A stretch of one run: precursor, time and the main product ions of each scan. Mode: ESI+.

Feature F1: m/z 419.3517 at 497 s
(57.074 7)
(59.063 6)
(71.088 10)
(85.101 6)
(107.050 100)
(127.157 13)
(149.023 44)
(149.059 44)
(167.035 3)
(167.073 18)
(184.072 5)
(217.018 4)
(298.947 9)
(314.989 19)
(410.306 3)
(419.348 60)

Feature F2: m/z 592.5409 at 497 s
(59.063 12)
(60.065 4)
(62.062 3)
(164.115 1)
(250.254 1)
(251.252 2)
(264.271 1)
(420.364 1)
(426.324 4)
(476.414 4)
(534.342 6)
(534.508 1)
(574.586 3)
(575.359 1)
(592.535 100)

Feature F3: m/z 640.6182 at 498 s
(195.036 8)
(253.094 3)
(263.238 3)
(270.272 2)
(282.278 4)
(300.287 4)
(338.275 4)
(339.278 2)
(340.291 7)
(341.300 3)
(343.307 5)
(371.053 7)
(389.062 4)
(595.601 2)
(603.541 3)
(604.536 3)
(604.595 3)
(604.613 5)
(605.542 76)
(622.617 42)
(623.549 2)
(640.624 100)

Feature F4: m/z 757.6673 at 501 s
(59.062 9)
(184.073 9)
(185.075 1)
(282.278 2)
(313.278 1)
(331.282 2)
(338.271 1)
(361.274 2)
(427.261 1)
(551.495 1)
(616.566 1)
(642.593 1)
(697.502 1)
(697.543 1)
(698.487 1)
(699.496 1)
(722.525 1)
(739.634 1)
(740.515 3)
(755.195 1)
(755.240 1)
(757.661 100)

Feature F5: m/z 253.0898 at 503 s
(59.063 47)
(88.937 2)
(114.953 2)
(116.968 67)
(134.979 6)
(152.988 3)
(195.036 100)
(253.090 11)

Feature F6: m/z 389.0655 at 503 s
(116.968 25)
(134.978 4)
(152.988 2)
(195.036 100)
(329.005 1)
(371.055 21)
(389.066 7)

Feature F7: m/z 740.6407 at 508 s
(109.100 1)
(144.102 1)
(155.106 3)
(239.240 3)
(282.279 1)
(341.307 4)
(439.342 12)
(453.349 1)
(467.371 54)
(495.403 6)
(495.427 2)
(551.499 30)
(565.533 2)
(579.527 2)
(619.540 5)
(680.530 11)
(680.555 6)
(705.620 2)
(705.640 4)
(705.655 1)
(723.645 1)
(740.642 100)

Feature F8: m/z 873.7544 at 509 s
(184.073 17)
(814.580 1)
(815.700 100)
(873.752 15)

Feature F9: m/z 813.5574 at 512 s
(184.074 68)
(217.019 61)
(264.269 3)
(265.276 2)
(615.621 2)
(619.529 100)
(632.639 1)
(633.639 8)
(651.647 1)
(795.687 21)
(813.559 13)

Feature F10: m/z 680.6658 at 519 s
(59.062 11)
(381.303 1)
(383.153 1)
(383.320 1)
(385.350 1)
(427.016 1)
(439.203 2)
(495.264 6)
(551.325 7)
(603.023 1)
(604.606 3)
(607.391 10)
(620.542 1)
(621.046 3)
(621.542 1)
(663.458 30)
(680.666 100)

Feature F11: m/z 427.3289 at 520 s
(59.062 2)
(86.097 1)
(93.071 3)
(118.924 2)
(136.930 2)
(162.947 16)
(180.952 2)
(184.079 1)
(217.016 1)
(217.022 7)
(222.018 11)
(232.989 2)
(232.997 3)
(233.003 1)
(240.036 5)
(262.976 1)
(264.264 5)
(295.218 6)
(324.322 3)
(344.986 5)
(418.323 21)
(427.329 100)

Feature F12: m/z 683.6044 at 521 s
(59.062 100)
(60.065 8)
(195.038 2)
(382.329 3)
(605.543 4)
(625.645 8)
(648.583 4)
(665.654 5)
(666.470 12)

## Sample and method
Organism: Homo sapiens
Study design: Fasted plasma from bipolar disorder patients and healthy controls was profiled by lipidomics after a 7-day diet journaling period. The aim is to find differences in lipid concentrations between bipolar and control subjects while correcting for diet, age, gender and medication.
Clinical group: bipolar disorder (type I)
Method: positive mode QTOF
Material: fasted plasma
Title: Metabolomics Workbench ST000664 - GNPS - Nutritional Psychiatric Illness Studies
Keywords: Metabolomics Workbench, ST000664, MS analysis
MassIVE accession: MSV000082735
